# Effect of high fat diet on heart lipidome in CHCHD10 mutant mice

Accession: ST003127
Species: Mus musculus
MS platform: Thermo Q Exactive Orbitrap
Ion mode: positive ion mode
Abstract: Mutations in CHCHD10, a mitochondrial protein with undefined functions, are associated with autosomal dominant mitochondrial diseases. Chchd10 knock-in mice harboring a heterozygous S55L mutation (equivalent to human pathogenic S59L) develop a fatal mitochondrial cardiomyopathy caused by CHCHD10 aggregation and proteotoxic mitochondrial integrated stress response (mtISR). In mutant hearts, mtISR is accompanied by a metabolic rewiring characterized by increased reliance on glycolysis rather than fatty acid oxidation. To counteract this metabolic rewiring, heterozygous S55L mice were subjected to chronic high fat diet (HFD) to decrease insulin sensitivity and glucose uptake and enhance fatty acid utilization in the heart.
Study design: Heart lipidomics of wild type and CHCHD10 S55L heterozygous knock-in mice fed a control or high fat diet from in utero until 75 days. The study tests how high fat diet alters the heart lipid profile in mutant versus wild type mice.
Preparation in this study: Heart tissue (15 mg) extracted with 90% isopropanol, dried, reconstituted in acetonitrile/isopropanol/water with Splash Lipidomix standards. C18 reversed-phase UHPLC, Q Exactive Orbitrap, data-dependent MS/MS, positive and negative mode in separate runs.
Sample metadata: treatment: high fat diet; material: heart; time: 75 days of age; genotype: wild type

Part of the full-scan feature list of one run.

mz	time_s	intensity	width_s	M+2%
630.0707	108	4.6e5	5	-
588.1096	110	9.1e5	7	-
608.0882	110	8.1e5	8	14
399.1438	111	5.5e6	5	-
697.0975	111	5.2e6	5	-
489.1138	111	3.2e6	7	-
301.1517	111	2.7e6	5	-
786.1632	111	2.2e6	8	9
695.1318	111	1.8e6	5	-
343.2334	111	1.7e6	5	-
308.0903	111	1.2e6	8	-
584.2045	111	1.1e6	5	-
369.2490	111	1.1e6	6	-
487.1155	111	8.8e5	7	-
718.0973	111	8.8e5	6	-
276.1913	111	8.2e5	5	-
538.1282	111	8.0e5	7	-
807.4343	111	6.7e5	6	-
432.2805	111	3.6e5	4	-
664.1704	111	3.6e5	6	-
361.2437	111	3.5e5	3	-
375.2230	111	3.5e5	5	-
305.0465	112	1.5e6	6	-
369.2125	112	1.1e6	6	-
282.1191	112	8.2e5	5	-
364.0644	112	8.2e5	7	-
261.1440	112	7.0e5	3	-
338.0300	112	6.6e5	6	-
734.0676	112	4.1e5	6	-
740.0783	112	3.3e5	6	-
262.1280	114	3.1e6	13	-
280.0914	114	2.9e6	7	-
284.1365	114	2.1e6	5	-
339.1075	114	8.8e5	3	-
411.2958	114	4.0e5	7	-
386.0254	115	5.3e6	9	6
370.0516	115	4.7e6	8	-
387.0094	115	4.5e6	10	8
371.0357	115	4.1e6	8	-
408.0074	115	2.7e6	6	-
408.9913	115	2.5e6	6	-
265.1112	115	1.8e6	7	-
392.0332	115	9.7e5	5	-
401.1135	115	9.2e5	12	-
393.0173	115	8.6e5	7	-
445.9632	115	7.1e5	6	-
429.9893	115	6.4e5	5	-
446.9471	115	5.8e5	6	-
430.9734	115	5.7e5	5	-
300.0837	115	4.6e5	9	-
409.2706	115	3.7e5	15	-
423.9813	116	1.8e6	7	-
424.9653	116	1.6e6	8	-
449.1164	116	1.1e6	5	-
265.2116	116	1.0e6	5	-
274.8726	116	8.6e5	5	-
286.1045	116	8.6e5	6	-
323.2171	116	6.7e5	7	-
459.0360	116	6.1e5	7	-
258.8989	116	5.3e5	5	-
307.2222	116	4.9e5	7	-
555.9881	116	4.2e5	5	-
327.8791	116	3.8e5	5	-
275.9754	116	3.3e5	5	-
267.1100	117	3.7e6	8	-
369.9842	117	1.6e6	6	-
354.9844	117	1.5e6	7	-
422.8619	117	1.2e6	5	-
354.0102	117	9.6e5	6	-
339.0107	117	9.4e5	6	-
323.0835	117	9.0e5	5	-
390.2590	117	8.2e5	10	-
406.8883	117	7.7e5	5	-
353.8817	117	7.6e5	6	-
337.9078	117	7.6e5	5	-
269.9206	117	7.5e5	7	-
365.2276	117	7.0e5	7	-
569.8585	117	6.9e5	5	-
251.1362	117	6.7e5	7	-
392.9494	117	6.4e5	5	-
432.1241	117	6.4e5	5	-
443.0621	117	6.4e5	5	-
533.0221	117	6.3e5	7	-
570.9783	117	6.1e5	6	-
408.9236	117	5.6e5	6	-
454.1527	117	5.2e5	5	-
571.9615	117	5.1e5	6	-
275.8658	117	5.0e5	3	-
464.0719	117	4.8e5	5	-
259.8918	117	4.6e5	5	-
343.8531	117	4.4e5	5	-
548.9960	117	4.2e5	9	-
586.9517	117	4.1e5	6	-
364.9036	118	6.9e6	6	29
511.9003	118	4.4e6	6	33
332.9556	118	4.0e6	6	-
495.9261	118	3.7e6	6	-
332.2537	118	3.5e6	7	-
285.1276	118	2.5e6	7	-
317.0287	118	2.4e6	6	-
